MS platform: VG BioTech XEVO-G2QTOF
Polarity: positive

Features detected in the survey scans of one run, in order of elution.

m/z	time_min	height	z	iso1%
113.964	1.64	2.4e2	-	-
147.026	1.64	1.7e2	-	-
381.076	1.64	1.3e2	-	-
228.025	1.65	2.1e2	-	-
182.984	1.65	1.9e2	-	-
153.127	1.65	1.4e2	-	-
143.036	1.65	1.3e2	-	-
186.954	1.65	1.2e2	-	-
263.958	1.65	2.9e2	-	-
287.978	1.65	2.5e2	-	-
175.023	1.66	1.8e2	-	-
248.031	1.66	1.3e2	-	-
102.055	1.66	1.2e2	-	-
393.971	1.66	1.4e2	-	-
154.965	1.66	1.2e2	-	-
230.993	1.66	2.0e2	-	-
142.123	1.66	1.6e2	-	-
202.951	1.67	3.9e2	-	-
153.041	1.67	1.4e2	-	-
157.050	1.67	1.1e2	-	-
291.952	1.67	1.6e2	-	-
381.081	1.67	1.4e2	-	-
163.940	1.68	1.4e2	-	-
175.020	1.69	1.2e2	-	-
157.010	1.69	3.3e2	-	-
102.053	1.69	1.7e2	-	-
98.983	1.69	1.7e2	-	-
135.944	1.69	1.6e2	-	-
205.950	1.69	1.1e2	-	-
202.955	1.69	3.0e2	-	-
136.076	1.70	3.5e2	-	-
263.954	1.70	2.0e2	-	-
228.026	1.70	1.7e2	-	-
158.120	1.70	1.1e2	-	-
147.076	1.70	1.6e2	-	-
186.109	1.70	1.1e2	-	-
128.948	1.70	3.5e2	-	-
184.984	1.70	1.4e2	-	-
113.965	1.71	2.0e2	-	-
98.987	1.71	1.2e2	-	-
172.094	1.71	1.1e2	-	-
172.059	1.72	3.7e2	-	-
102.055	1.72	1.2e2	-	-
217.952	1.73	2.4e2	-	-
277.035	1.73	1.5e2	-	-
96.959	1.73	1.1e2	-	-
335.942	1.73	1.1e2	-	-
261.943	1.75	2.0e2	-	-
251.642	1.75	2.0e2	-	-
84.045	1.75	1.2e2	-	-
319.982	1.76	2.4e2	-	-
113.034	1.76	1.9e2	-	-
147.040	1.76	1.9e2	-	-
381.081	1.76	1.7e2	-	-
198.145	1.77	1.8e2	-	-
261.936	1.77	1.5e2	-	-
221.090	1.78	4.0e2	-	-
407.997	1.78	3.6e2	-	-
123.044	1.78	2.9e2	-	-
147.045	1.78	2.5e2	-	-
213.985	1.78	2.1e2	-	-
217.947	1.78	1.7e2	-	-
242.069	1.78	1.6e2	-	-
111.010	1.78	1.5e2	-	-
183.080	1.79	2.4e2	-	-
156.102	1.79	2.3e2	-	-
198.151	1.79	2.2e2	-	-
113.963	1.79	2.1e2	-	-
142.124	1.79	2.1e2	-	-
189.955	1.79	1.5e2	-	-
170.044	1.79	1.2e2	-	-
484.117	1.80	3.0e2	-	-
175.089	1.80	2.6e2	-	-
142.120	1.80	1.5e2	-	-
305.064	1.82	1.6e2	-	-
355.064	1.82	1.4e2	-	-
613.154	1.82	3.0e2	-	-
355.082	1.82	1.8e2	-	-
103.040	1.82	1.3e2	-	-
201.958	1.83	2.4e2	-	-
291.952	1.83	2.1e2	-	-
140.995	1.84	1.4e2	-	-
176.039	1.86	3.4e2	-	-
158.006	1.86	1.5e2	-	-
292.050	1.86	2.0e2	-	-
182.984	1.90	3.0e2	-	-
169.977	1.90	2.4e2	-	-
169.964	1.90	1.1e2	-	-
269.147	1.91	2.9e2	-	-
269.103	1.91	1.4e2	-	-
249.125	1.92	1.3e2	-	-
125.065	1.92	1.2e2	-	-
142.122	1.92	2.1e2	-	-
198.148	1.93	1.5e2	-	-
140.107	1.93	1.2e2	-	-
137.046	1.93	3.2e2	-	-
201.166	1.93	1.7e2	-	-
153.127	1.93	1.6e2	-	-
349.090	1.93	1.5e2	-	-
202.172	1.93	1.5e2	-	-
